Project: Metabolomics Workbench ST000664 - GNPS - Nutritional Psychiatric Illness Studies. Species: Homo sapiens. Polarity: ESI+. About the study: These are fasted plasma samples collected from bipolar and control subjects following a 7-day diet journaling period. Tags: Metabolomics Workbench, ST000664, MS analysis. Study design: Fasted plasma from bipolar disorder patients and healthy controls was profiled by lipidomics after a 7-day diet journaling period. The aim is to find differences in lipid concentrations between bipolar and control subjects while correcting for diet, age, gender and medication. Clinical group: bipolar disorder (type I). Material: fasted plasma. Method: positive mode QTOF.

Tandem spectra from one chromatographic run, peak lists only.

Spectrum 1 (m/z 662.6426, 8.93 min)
-----
644.6314; 1.00
662.6349; 0.69
262.2526; 0.29
626.6119; 0.07
264.2694; 0.05
280.2640; 0.04
614.6549; 0.03
250.2496; 0.02
276.2680; 0.02
278.2820; 0.02
-----

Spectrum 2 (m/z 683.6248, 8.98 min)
-----
683.6190; 1.00
672.6266; 0.35
386.3507; 0.35
385.3446; 0.34
665.6589; 0.17
59.0629; 0.13
410.3353; 0.10
367.3335; 0.09
578.5142; 0.09
409.3333; 0.08
368.3390; 0.08
384.3174; 0.06
648.5958; 0.05
161.1296; 0.03
369.3553; 0.03
383.3229; 0.03
258.2296; 0.03
666.4948; 0.02
410.3548; 0.02
638.6487; 0.02
579.5395; 0.02
578.5338; 0.02
-----

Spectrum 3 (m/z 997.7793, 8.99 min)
-----
997.7891; 1.00
429.3720; 0.59
445.3669; 0.33
430.3777; 0.07
504.4332; 0.03
503.4184; 0.03
488.4290; 0.03
427.3548; 0.03
59.0620; 0.02
921.7620; 0.02
417.3775; 0.02
937.6434; 0.02
485.4035; 0.01
307.2968; 0.01
-----

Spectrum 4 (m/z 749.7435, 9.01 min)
-----
632.6292; 1.00
650.6357; 0.25
264.2687; 0.23
749.7408; 0.21
433.3481; 0.07
614.6195; 0.07
432.3448; 0.06
282.2778; 0.04
602.6227; 0.03
451.3626; 0.02
-----

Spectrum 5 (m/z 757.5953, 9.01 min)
-----
672.6206; 1.00
757.5984; 0.35
695.6113; 0.10
184.0757; 0.05
695.5790; 0.03
-----

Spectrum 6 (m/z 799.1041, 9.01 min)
-----
411.0447; 1.00
217.0181; 0.52
605.0683; 0.29
799.0989; 0.15
587.0572; 0.05
393.0370; 0.03
-----

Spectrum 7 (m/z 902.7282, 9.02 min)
-----
253.0888; 1.00
195.0344; 0.30
708.6866; 0.22
843.6358; 0.12
59.0635; 0.08
184.0762; 0.05
844.6630; 0.05
843.6065; 0.05
629.4739; 0.04
885.7014; 0.04
252.2969; 0.03
867.7252; 0.02
-----

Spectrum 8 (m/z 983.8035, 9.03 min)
-----
445.3643; 1.00
983.7934; 0.97
429.3705; 0.18
503.4151; 0.16
289.2838; 0.06
427.3597; 0.05
307.2991; 0.04
789.6000; 0.04
923.6157; 0.03
485.4016; 0.03
417.3765; 0.02
898.6382; 0.02
139.0741; 0.02
-----

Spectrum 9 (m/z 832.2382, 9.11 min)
-----
832.2315; 1.00
355.0696; 0.22
281.0493; 0.07
221.0855; 0.04
429.0902; 0.04
503.1030; 0.03
184.0734; 0.03
415.0358; 0.03
341.0155; 0.03
773.5137; 0.02
600.4969; 0.02
577.1235; 0.02
267.0015; 0.01
299.0628; 0.01
400.9893; 0.01
489.0597; 0.01
772.6271; 0.01
815.2122; 0.01
638.1659; 0.01
295.1052; 0.01
772.5898; 0.01
207.0370; 0.01
-----

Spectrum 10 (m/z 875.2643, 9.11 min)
-----
875.2582; 1.00
59.0635; 0.06
411.0451; 0.02
195.0380; 0.02
601.5142; 0.01
575.5035; 0.01
817.6879; 0.01
253.0901; 0.01
577.5096; 0.01
816.5811; 0.01
816.6866; 0.01
815.6155; 0.01
815.4254; 0.01
184.0748; 0.01
217.0201; 0.01
577.5211; 0.01
872.8027; 0.01
840.5056; 0.01
840.6938; 0.01
691.5903; 0.01
687.6088; 0.01
623.3785; 0.01
-----

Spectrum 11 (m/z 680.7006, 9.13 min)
-----
680.7002; 1.00
369.3503; 0.63
663.4501; 0.57
620.5101; 0.16
607.3836; 0.15
645.5485; 0.15
495.2637; 0.15
634.6493; 0.11
59.0625; 0.11
551.3240; 0.11
607.4134; 0.10
635.6458; 0.08
645.5786; 0.07
367.3349; 0.06
564.4498; 0.06
638.5126; 0.06
368.3905; 0.05
508.3930; 0.04
383.3322; 0.04
439.2063; 0.04
284.2952; 0.04
266.2861; 0.04
-----

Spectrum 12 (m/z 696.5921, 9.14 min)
-----
369.3505; 1.00
696.5828; 0.76
581.5394; 0.72
678.6752; 0.17
311.2198; 0.12
293.2104; 0.09
679.5709; 0.09
579.5343; 0.07
580.5449; 0.06
619.5159; 0.04
287.2759; 0.04
679.5417; 0.03
147.1167; 0.03
275.1980; 0.03
161.1301; 0.03
243.2104; 0.02
187.1533; 0.02
257.2324; 0.02
411.3507; 0.02
409.2624; 0.02
-----

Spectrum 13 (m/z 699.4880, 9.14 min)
-----
699.4861; 1.00
601.5115; 0.24
579.5289; 0.18
697.2431; 0.02
370.3503; 0.01
120.9660; 0.01
331.1909; 0.01
697.1946; 0.01
654.6908; 0.01
253.2409; 0.01
384.3302; 0.01
601.5562; 0.01
-----

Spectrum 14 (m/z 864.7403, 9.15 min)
-----
829.7020; 1.00
565.4210; 0.11
806.5768; 0.11
605.4489; 0.06
670.6596; 0.05
184.0727; 0.05
805.5984; 0.04
573.4958; 0.04
670.6365; 0.04
782.5441; 0.04
806.5495; 0.03
301.1446; 0.03
601.5254; 0.03
782.5757; 0.02
551.4866; 0.02
-----

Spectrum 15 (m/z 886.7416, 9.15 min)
-----
886.7394; 1.00
589.4783; 0.36
869.7148; 0.19
599.5027; 0.14
587.4641; 0.11
601.5130; 0.10
573.4841; 0.05
613.4734; 0.04
851.6937; 0.04
591.4938; 0.04
615.5058; 0.03
826.6384; 0.03
575.4972; 0.03
615.4808; 0.03
828.6657; 0.03
828.6953; 0.02
851.7237; 0.02
337.2777; 0.01
237.0826; 0.01
339.2757; 0.01
253.0886; 0.01
549.4957; 0.01
-----

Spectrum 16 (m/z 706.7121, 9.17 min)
-----
706.7112; 1.00
369.3505; 0.91
671.5817; 0.29
59.0636; 0.18
647.5478; 0.18
671.6094; 0.16
407.3565; 0.16
591.5729; 0.13
339.2872; 0.09
367.3292; 0.08
184.0715; 0.07
629.5222; 0.07
580.3517; 0.07
435.3963; 0.06
689.6819; 0.06
688.5889; 0.06
385.3410; 0.06
161.1321; 0.05
149.1328; 0.05
591.5898; 0.05
189.1630; 0.05
303.2217; 0.04
-----

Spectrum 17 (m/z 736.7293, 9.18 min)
-----
736.7237; 1.00
719.5814; 0.44
701.5663; 0.35
719.5167; 0.17
194.9922; 0.15
59.0638; 0.14
576.5009; 0.14
431.2865; 0.14
577.5050; 0.10
178.9998; 0.09
449.2878; 0.08
683.5651; 0.08
701.6162; 0.07
660.6684; 0.03
579.5309; 0.03
575.4982; 0.03
462.3509; 0.03
461.3530; 0.03
436.3495; 0.03
210.9895; 0.02
439.3810; 0.02
438.3610; 0.02
-----

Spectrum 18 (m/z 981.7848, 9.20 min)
-----
981.7859; 1.00
429.3691; 0.64
787.6096; 0.23
445.3630; 0.16
787.6580; 0.05
430.3742; 0.04
184.0725; 0.04
923.7447; 0.03
861.5742; 0.03
59.0641; 0.02
430.3842; 0.02
786.5883; 0.02
165.0930; 0.02
427.3661; 0.02
937.6168; 0.02
838.6758; 0.01
836.6609; 0.01
-----

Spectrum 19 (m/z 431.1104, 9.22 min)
-----
237.0831; 1.00
195.0358; 0.61
116.9693; 0.14
431.1111; 0.13
134.9789; 0.03
152.9928; 0.02
-----

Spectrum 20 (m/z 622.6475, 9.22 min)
-----
622.6428; 1.00
604.6284; 0.30
268.3011; 0.20
354.3744; 0.06
286.3063; 0.04
605.6026; 0.03
371.0454; 0.02
195.0230; 0.02
254.2800; 0.01
282.2992; 0.01
557.2744; 0.01
371.0618; 0.01
125.1345; 0.01
-----

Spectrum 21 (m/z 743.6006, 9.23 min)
-----
743.6039; 1.00
708.5143; 0.14
602.5189; 0.13
59.0629; 0.09
184.0751; 0.05
690.4909; 0.04
661.5473; 0.01
-----

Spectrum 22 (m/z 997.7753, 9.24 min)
-----
997.7727; 1.00
429.3705; 0.79
445.3631; 0.32
430.3770; 0.16
488.4306; 0.09
504.4265; 0.03
446.3740; 0.02
503.4180; 0.02
-----

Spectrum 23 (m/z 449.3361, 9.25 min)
-----
449.3418; 1.00
59.0633; 0.85
253.1000; 0.22
195.0389; 0.19
254.9900; 0.10
254.1185; 0.10
255.0948; 0.07
232.9813; 0.05
197.0390; 0.04
195.0460; 0.03
254.0949; 0.02
-----

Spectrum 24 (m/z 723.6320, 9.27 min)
-----
723.6369; 1.00
59.0636; 0.11
608.5709; 0.09
370.3525; 0.03
335.2157; 0.03
663.4564; 0.02
369.3279; 0.02
706.5138; 0.02
706.4832; 0.02
688.6460; 0.01
664.6361; 0.01
660.6589; 0.01
721.3071; 0.01
665.6763; 0.01
664.6608; 0.01
608.5433; 0.01
-----

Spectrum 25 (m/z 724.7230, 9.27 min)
-----
724.7216; 1.00
59.0634; 0.41
664.6390; 0.23
707.5571; 0.09
666.6963; 0.08
425.3677; 0.08
454.2140; 0.07
407.3626; 0.07
60.0658; 0.05
424.3786; 0.05
369.3496; 0.05
243.2150; 0.04
135.1179; 0.04
369.3699; 0.03
706.6995; 0.02
661.6968; 0.02
-----

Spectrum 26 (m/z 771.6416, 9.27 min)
-----
711.5713; 1.00
431.2743; 0.77
184.0733; 0.75
352.2126; 0.48
640.6231; 0.45
711.5391; 0.42
360.3510; 0.37
651.5166; 0.29
754.6106; 0.25
753.5696; 0.25
370.2310; 0.24
651.4752; 0.23
431.3095; 0.19
352.2310; 0.15
111.0933; 0.14
114.0973; 0.12
640.6479; 0.11
611.8832; 0.11
195.0388; 0.09
59.0654; 0.09
114.0888; 0.08
711.6042; 0.06
-----

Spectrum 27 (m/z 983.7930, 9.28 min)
-----
983.8046; 1.00
429.3722; 0.97
445.3694; 0.37
789.6085; 0.22
789.6387; 0.10
430.3742; 0.08
789.6630; 0.08
788.5847; 0.06
195.0373; 0.04
431.3573; 0.04
671.5163; 0.04
640.6248; 0.04
907.7245; 0.03
491.8610; 0.03
474.4296; 0.03
789.6965; 0.03
446.3869; 0.02
-----

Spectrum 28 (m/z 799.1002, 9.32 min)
-----
411.0458; 1.00
217.0175; 0.59
605.0733; 0.33
799.1036; 0.18
780.7261; 0.04
393.0337; 0.04
587.0623; 0.03
-----

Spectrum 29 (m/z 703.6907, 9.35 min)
-----
703.6953; 1.00
184.0736; 0.16
640.6308; 0.02
335.2078; 0.02
685.5355; 0.01
343.2610; 0.01
369.3588; 0.01
316.1909; 0.01
701.6555; 0.01
632.4722; 0.01
-----

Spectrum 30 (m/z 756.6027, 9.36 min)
-----
756.5999; 1.00
696.5830; 0.23
337.2419; 0.14
355.2495; 0.03
397.2939; 0.02
184.0729; 0.02
636.5247; 0.01
640.6245; 0.01
100.1128; 0.01
416.3077; 0.01
635.5177; 0.01
714.5761; 0.01
697.5854; 0.01
416.3211; 0.01
-----

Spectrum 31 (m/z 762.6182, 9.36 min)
-----
680.6174; 1.00
465.3901; 0.16
491.4067; 0.06
601.5175; 0.06
573.4886; 0.06
702.6006; 0.06
545.4515; 0.05
463.3748; 0.05
184.0734; 0.05
517.4211; 0.05
547.4660; 0.05
519.4482; 0.04
575.4962; 0.03
489.3877; 0.03
343.2560; 0.03
467.4088; 0.03
745.6234; 0.02
-----

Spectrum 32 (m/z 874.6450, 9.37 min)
-----
874.6443; 1.00
680.6160; 0.93
217.0175; 0.45
195.0363; 0.03
601.5154; 0.02
-----

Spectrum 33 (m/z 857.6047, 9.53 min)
-----
857.6049; 1.00
195.0353; 0.68
184.0728; 0.19
762.5070; 0.17
792.5515; 0.14
59.0627; 0.09
774.5558; 0.06
774.5276; 0.06
797.4959; 0.05
840.6647; 0.05
822.5947; 0.04
116.9673; 0.04
772.5363; 0.03
797.4639; 0.03
663.5665; 0.03
810.5739; 0.02
854.9556; 0.02
185.0787; 0.02
797.4402; 0.02
840.6151; 0.02
-----

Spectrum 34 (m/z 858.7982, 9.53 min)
-----
547.4700; 1.00
858.7941; 0.59
549.4852; 0.45
841.6827; 0.32
575.5016; 0.31
195.0360; 0.16
573.4857; 0.12
59.0629; 0.05
571.4721; 0.05
599.5035; 0.05
763.5004; 0.05
601.5115; 0.04
184.0736; 0.04
585.4526; 0.03
823.6887; 0.03
613.4879; 0.03
561.4480; 0.03
775.5474; 0.03
793.5512; 0.03
196.0381; 0.03
545.4586; 0.03
587.4666; 0.02
-----

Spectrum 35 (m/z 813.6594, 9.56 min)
-----
184.0723; 1.00
796.6275; 0.72
197.0810; 0.61
198.0841; 0.15
600.5601; 0.05
778.6266; 0.05
237.1135; 0.05
646.5025; 0.04
149.1347; 0.04
185.0752; 0.03
714.5418; 0.03
-----

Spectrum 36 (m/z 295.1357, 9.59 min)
-----
237.0845; 1.00
195.0364; 0.89
116.9684; 0.54
134.9796; 0.06
295.1394; 0.04
59.0628; 0.02
114.9549; 0.02
-----

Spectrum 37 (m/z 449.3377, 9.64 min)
-----
449.3395; 1.00
59.0624; 0.59
195.0340; 0.15
254.0890; 0.10
253.0897; 0.04
139.0744; 0.03
-----

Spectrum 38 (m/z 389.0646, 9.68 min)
-----
195.0361; 1.00
116.9682; 0.25
371.0552; 0.19
389.0658; 0.06
134.9788; 0.04
152.9892; 0.02
-----

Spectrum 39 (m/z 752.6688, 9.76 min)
-----
752.6701; 1.00
479.4080; 0.24
481.4248; 0.12
623.4982; 0.12
734.7305; 0.12
453.3907; 0.12
509.4582; 0.10
535.4724; 0.09
507.4515; 0.08
495.4343; 0.08
551.5130; 0.08
467.4082; 0.07
493.4284; 0.07
537.4891; 0.07
577.5115; 0.06
521.4511; 0.06
507.4316; 0.06
523.4642; 0.05
679.5612; 0.05
567.4284; 0.05
493.4084; 0.04
297.1488; 0.04
-----

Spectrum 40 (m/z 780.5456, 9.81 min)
-----
780.5482; 1.00
745.6158; 0.17
721.4767; 0.16
597.4855; 0.07
475.3248; 0.03
481.4254; 0.03
509.4450; 0.03
744.4484; 0.03
184.0727; 0.03
579.5258; 0.03
762.6686; 0.03
522.4626; 0.03
482.4285; 0.02
506.4379; 0.02
483.4156; 0.02
763.6347; 0.02
146.9811; 0.02
535.4705; 0.02
575.5001; 0.02
563.4859; 0.02
523.4654; 0.02
221.0476; 0.01
-----

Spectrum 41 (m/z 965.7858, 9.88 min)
-----
429.3717; 1.00
965.7813; 0.91
445.3678; 0.22
771.6396; 0.21
430.3826; 0.05
503.4249; 0.04
907.7215; 0.04
427.3722; 0.03
905.6226; 0.03
-----

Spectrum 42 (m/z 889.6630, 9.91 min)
-----
889.6668; 1.00
602.5212; 0.44
601.5154; 0.21
576.5062; 0.04
604.5296; 0.03
574.4868; 0.02
872.7288; 0.02
575.4991; 0.02
578.5096; 0.02
872.7609; 0.02
573.4897; 0.02
592.4901; 0.01
603.5203; 0.01
590.4872; 0.01
577.5155; 0.01
-----

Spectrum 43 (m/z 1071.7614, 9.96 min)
-----
1071.7478; 1.00
195.0365; 0.85
116.9692; 0.04
950.7340; 0.02
-----

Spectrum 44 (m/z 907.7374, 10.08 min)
-----
907.7415; 1.00
889.8133; 0.15
599.4969; 0.15
601.5128; 0.09
597.4843; 0.06
429.3685; 0.06
562.4847; 0.06
879.7360; 0.05
561.4848; 0.05
889.7289; 0.04
849.6788; 0.03
445.3699; 0.03
890.7269; 0.03
610.4847; 0.03
648.5081; 0.02
586.4996; 0.02
825.6864; 0.02
585.5792; 0.02
263.2393; 0.02
609.4878; 0.02
896.7651; 0.02
879.6959; 0.01
-----

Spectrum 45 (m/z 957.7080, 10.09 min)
-----
875.7034; 1.00
957.7033; 0.28
-----

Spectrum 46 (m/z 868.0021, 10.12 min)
-----
579.5250; 1.00
563.7891; 0.72
580.5250; 0.66
578.5236; 0.62
564.8071; 0.44
565.8017; 0.24
837.6912; 0.20
612.9015; 0.19
851.7347; 0.19
549.4780; 0.18
580.5520; 0.14
612.8779; 0.14
850.7599; 0.14
611.8768; 0.13
809.5828; 0.13
613.8836; 0.13
567.4854; 0.13
749.6005; 0.12
601.5211; 0.11
552.5182; 0.11
592.5016; 0.11
623.4780; 0.11
-----

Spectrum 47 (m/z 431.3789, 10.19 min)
-----
237.0832; 1.00
431.3790; 0.82
195.0366; 0.78
116.9685; 0.18
165.0915; 0.07
166.0952; 0.05
167.0959; 0.04
134.9779; 0.03
205.1248; 0.03
-----

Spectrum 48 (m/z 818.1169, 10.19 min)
-----
518.5153; 1.00
577.5229; 0.58
545.4516; 0.56
521.4646; 0.55
184.0763; 0.55
575.4998; 0.48
760.6021; 0.48
800.7819; 0.45
520.5433; 0.30
800.5549; 0.30
760.5735; 0.22
544.4316; 0.19
523.4792; 0.18
519.4249; 0.18
517.4454; 0.18
252.2778; 0.13
800.8105; 0.11
782.6960; 0.07
-----

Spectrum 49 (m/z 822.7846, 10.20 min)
-----
549.4787; 1.00
577.5095; 0.90
548.4751; 0.81
524.4756; 0.75
525.4781; 0.74
576.5059; 0.67
523.4667; 0.58
522.4588; 0.37
551.4940; 0.28
550.4912; 0.25
547.4717; 0.24
575.4996; 0.18
579.5247; 0.14
521.4548; 0.12
578.5241; 0.10
605.5389; 0.10
805.7198; 0.07
604.5374; 0.05
263.2374; 0.03
820.1088; 0.02
787.7098; 0.02
264.2407; 0.02
-----

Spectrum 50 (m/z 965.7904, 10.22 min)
-----
965.8031; 1.00
429.3724; 0.34
488.4317; 0.16
430.3805; 0.14
445.3662; 0.09
59.0632; 0.06
503.4202; 0.03
504.4275; 0.02
111.0927; 0.01
487.4289; 0.01
-----

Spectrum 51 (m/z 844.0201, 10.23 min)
-----
786.5881; 1.00
599.4962; 0.95
184.0731; 0.84
573.4908; 0.73
571.4659; 0.43
827.6965; 0.31
785.6443; 0.30
577.5312; 0.26
544.5566; 0.25
575.5055; 0.21
785.5948; 0.20
577.4966; 0.13
577.5155; 0.09
576.5040; 0.09
544.5204; 0.08
-----

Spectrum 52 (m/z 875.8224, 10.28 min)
-----
577.5089; 1.00
578.5125; 0.84
576.5038; 0.72
601.5092; 0.71
602.5132; 0.67
858.7512; 0.66
600.5060; 0.35
575.4963; 0.35
603.5234; 0.15
604.5275; 0.13
579.5249; 0.12
574.4901; 0.12
580.5259; 0.09
840.7432; 0.07
599.5002; 0.07
872.9656; 0.04
263.2349; 0.03
264.2406; 0.03
573.4863; 0.03
857.7458; 0.03
-----

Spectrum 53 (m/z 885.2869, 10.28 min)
-----
885.2882; 1.00
866.8259; 0.87
580.8261; 0.61
867.8343; 0.31
563.4982; 0.28
612.8817; 0.25
581.8352; 0.23
586.5915; 0.20
564.5049; 0.19
577.5093; 0.18
587.4985; 0.17
264.2704; 0.16
867.7399; 0.14
589.5211; 0.13
602.5145; 0.13
613.8860; 0.13
576.5038; 0.12
601.5132; 0.12
625.5170; 0.11
578.5076; 0.11
600.5099; 0.11
599.5006; 0.10
-----

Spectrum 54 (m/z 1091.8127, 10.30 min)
-----
237.0829; 1.00
1091.8153; 0.19
195.0348; 0.14
927.7375; 0.03
903.7474; 0.02
-----

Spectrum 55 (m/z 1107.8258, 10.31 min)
-----
253.0888; 1.00
195.0357; 0.23
913.7962; 0.14
59.0625; 0.06
877.7421; 0.02
-----

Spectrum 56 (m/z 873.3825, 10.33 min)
-----
575.5002; 1.00
599.5013; 0.75
576.5042; 0.66
600.5053; 0.57
856.7432; 0.38
573.4862; 0.30
577.5164; 0.26
574.4899; 0.23
578.5202; 0.21
855.7397; 0.18
601.5171; 0.17
602.5203; 0.16
838.7314; 0.05
263.2373; 0.05
313.2740; 0.04
261.2214; 0.04
870.9651; 0.02
339.2894; 0.02
337.2737; 0.02
837.7288; 0.02
603.5323; 0.02
-----

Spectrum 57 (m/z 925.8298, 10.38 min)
-----
908.7721; 1.00
626.5187; 0.74
652.5341; 0.70
628.5344; 0.53
578.5184; 0.41
625.5150; 0.38
602.5187; 0.35
576.5033; 0.33
651.5310; 0.31
577.5154; 0.26
627.5310; 0.25
575.5001; 0.21
601.5152; 0.19
604.5338; 0.17
313.2561; 0.11
890.7598; 0.10
603.5306; 0.09
600.5043; 0.07
314.2578; 0.06
339.2877; 0.06
922.8259; 0.06
630.5499; 0.06
-----

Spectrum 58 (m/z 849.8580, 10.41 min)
-----
576.5037; 1.00
550.4882; 0.78
575.5002; 0.76
552.5032; 0.66
549.4854; 0.61
578.5186; 0.54
551.5005; 0.54
604.5359; 0.45
577.5162; 0.37
603.5328; 0.22
832.7448; 0.13
847.0436; 0.06
239.2378; 0.04
263.2376; 0.04
313.2746; 0.04
548.4729; 0.04
814.7325; 0.03
265.2533; 0.03
314.2787; 0.02
-----

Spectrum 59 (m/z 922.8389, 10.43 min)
-----
577.5137; 1.00
649.5211; 0.36
623.5045; 0.36
905.7534; 0.26
601.5139; 0.23
575.5002; 0.22
625.5151; 0.16
603.5332; 0.09
311.2373; 0.05
904.8489; 0.05
618.6125; 0.05
339.2917; 0.04
615.9003; 0.03
621.4883; 0.03
677.5721; 0.03
293.2275; 0.03
616.9039; 0.03
919.8260; 0.03
313.2563; 0.03
313.2768; 0.03
627.5338; 0.02
-----

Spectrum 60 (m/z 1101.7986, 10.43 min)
-----
195.0360; 1.00
1101.7971; 0.96
907.7584; 0.14
880.7474; 0.06
906.7405; 0.05
879.7255; 0.05
116.9682; 0.04
874.7820; 0.04
577.5190; 0.02
601.5220; 0.02
-----

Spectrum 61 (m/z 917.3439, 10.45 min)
-----
612.8824; 1.00
917.3392; 0.82
613.8893; 0.77
611.8784; 0.19
614.8942; 0.12
914.3876; 0.03
-----

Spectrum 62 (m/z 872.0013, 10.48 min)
-----
575.4974; 1.00
599.5015; 0.68
573.4888; 0.44
574.4884; 0.41
854.8311; 0.29
551.5035; 0.28
855.7543; 0.24
576.5045; 0.24
572.5901; 0.23
601.5128; 0.18
601.5417; 0.16
263.2354; 0.14
599.5458; 0.13
572.5627; 0.12
262.2469; 0.12
574.5930; 0.11
599.4761; 0.11
577.5134; 0.10
600.4951; 0.09
549.4869; 0.09
854.7101; 0.08
250.2509; 0.08
-----

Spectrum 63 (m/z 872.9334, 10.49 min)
-----
575.5024; 1.00
599.5025; 0.68
855.7398; 0.32
573.4845; 0.27
601.5168; 0.17
577.5187; 0.16
551.5037; 0.09
837.7323; 0.03
313.2745; 0.03
263.2361; 0.03
-----
